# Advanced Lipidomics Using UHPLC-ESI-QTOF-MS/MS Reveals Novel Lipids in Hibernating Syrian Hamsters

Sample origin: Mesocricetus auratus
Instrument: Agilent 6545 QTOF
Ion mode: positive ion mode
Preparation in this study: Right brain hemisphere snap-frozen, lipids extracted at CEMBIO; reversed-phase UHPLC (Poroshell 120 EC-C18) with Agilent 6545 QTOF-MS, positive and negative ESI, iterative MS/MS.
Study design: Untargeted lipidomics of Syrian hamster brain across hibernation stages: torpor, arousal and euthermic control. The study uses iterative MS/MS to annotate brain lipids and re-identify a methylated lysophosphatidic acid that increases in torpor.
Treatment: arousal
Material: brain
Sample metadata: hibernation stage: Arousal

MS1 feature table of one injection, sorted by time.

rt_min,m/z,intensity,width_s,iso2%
2.42,459.378,7.8e2,7,-
2.42,515.150,7.3e2,4,-
2.42,643.161,7.3e2,4,-
2.42,437.352,6.6e2,6,-
2.42,600.324,5.4e2,4,-
2.44,413.203,2.0e3,5,23
2.44,351.229,1.9e3,6,-
2.44,457.187,1.5e3,6,-
2.44,561.159,1.5e3,5,-
2.44,333.322,1.2e3,5,-
2.44,429.290,1.2e3,7,-
2.44,495.207,1.1e3,5,-
2.44,531.200,7.8e2,4,-
2.44,295.210,5.5e2,23,-
2.44,442.400,5.5e2,17,-
2.45,528.308,1.2e3,7,-
2.45,317.246,9.9e2,8,-
2.52,454.293,4.3e3,5,-
2.52,546.355,2.7e3,5,-
2.52,476.274,9.1e2,4,-
2.52,457.410,6.9e2,15,-
2.52,342.265,5.9e2,27,-
2.52,114.110,5.6e2,15,-
2.54,298.274,2.2e3,6,-
2.54,399.358,2.0e3,6,-
2.54,282.279,1.5e3,7,-
2.54,360.362,1.1e3,42,-
2.54,356.327,9.7e2,5,-
2.55,300.289,3.3e3,7,-
2.55,342.337,1.6e3,7,-
2.55,210.113,6.9e2,61,-
2.55,172.133,6.2e2,13,-
2.55,109.101,5.4e2,75,-
2.55,381.384,5.4e2,7,-
2.57,570.355,1.9e3,5,-
2.59,433.188,1.4e3,5,-
2.60,349.211,4.3e3,4,-
2.60,544.337,3.6e3,5,-
2.60,580.408,3.0e3,4,-
2.60,431.214,3.0e3,5,-
2.60,395.305,2.4e3,6,-
2.60,322.273,2.0e3,5,-
2.60,423.336,1.8e3,5,-
2.60,376.319,1.7e3,5,-
2.60,457.320,1.5e3,9,-
2.60,389.204,1.4e3,5,-
2.60,343.195,1.2e3,5,-
2.60,471.207,8.7e2,4,-
2.60,455.176,6.8e2,5,-
2.60,529.212,5.9e2,5,-
2.62,600.324,3.9e3,5,-
2.62,504.309,2.2e3,5,-
2.62,409.321,2.1e3,5,-
2.62,443.305,2.1e3,7,-
2.62,429.289,1.8e3,7,-
2.62,560.310,8.9e2,5,-
2.62,437.352,8.2e2,9,-
2.62,626.326,7.8e2,4,-
2.62,534.296,7.2e2,4,-
2.62,526.293,5.7e2,6,-
2.62,415.274,5.4e2,20,-
2.64,380.337,2.3e3,9,-
2.64,363.311,1.1e3,9,-
2.64,392.313,8.1e2,8,-
2.64,490.349,7.7e2,7,-
2.65,550.290,1.1e3,4,-
2.65,384.357,8.4e2,11,-
2.67,528.308,3.4e3,5,-
2.67,341.208,9.9e2,5,-
2.67,572.371,8.1e2,5,-
2.67,258.279,7.3e2,16,-
2.69,325.234,3.8e3,4,-
2.69,316.321,1.8e3,13,-
2.70,502.290,2.7e3,4,-
2.70,302.304,2.4e3,7,-
2.70,374.303,1.5e3,6,-
2.70,319.284,1.3e3,6,-
2.70,524.272,1.1e3,5,-
2.70,423.342,7.7e2,4,-
2.72,368.352,4.0e3,7,-
2.72,498.256,3.4e3,5,-
2.72,372.289,2.3e3,4,-
2.72,580.259,8.9e2,4,-
2.72,436.280,6.9e2,5,-
2.72,320.289,5.4e2,4,-
2.72,127.074,5.2e2,115,-
2.74,430.342,3.0e3,4,-
2.77,530.323,2.6e3,5,-
2.77,292.284,5.8e2,4,-
2.79,626.339,2.4e3,5,-
2.79,275.258,2.2e3,5,-
2.79,409.272,6.4e2,4,-
2.80,382.342,1.7e3,5,-
2.80,370.272,1.6e3,5,-
2.80,504.309,1.2e3,8,-
2.82,324.290,2.2e3,5,-
2.82,924.014,1.4e3,172,-
2.84,572.371,3.9e3,5,-
2.84,282.279,1.8e3,5,-
2.84,655.572,7.8e2,8,-
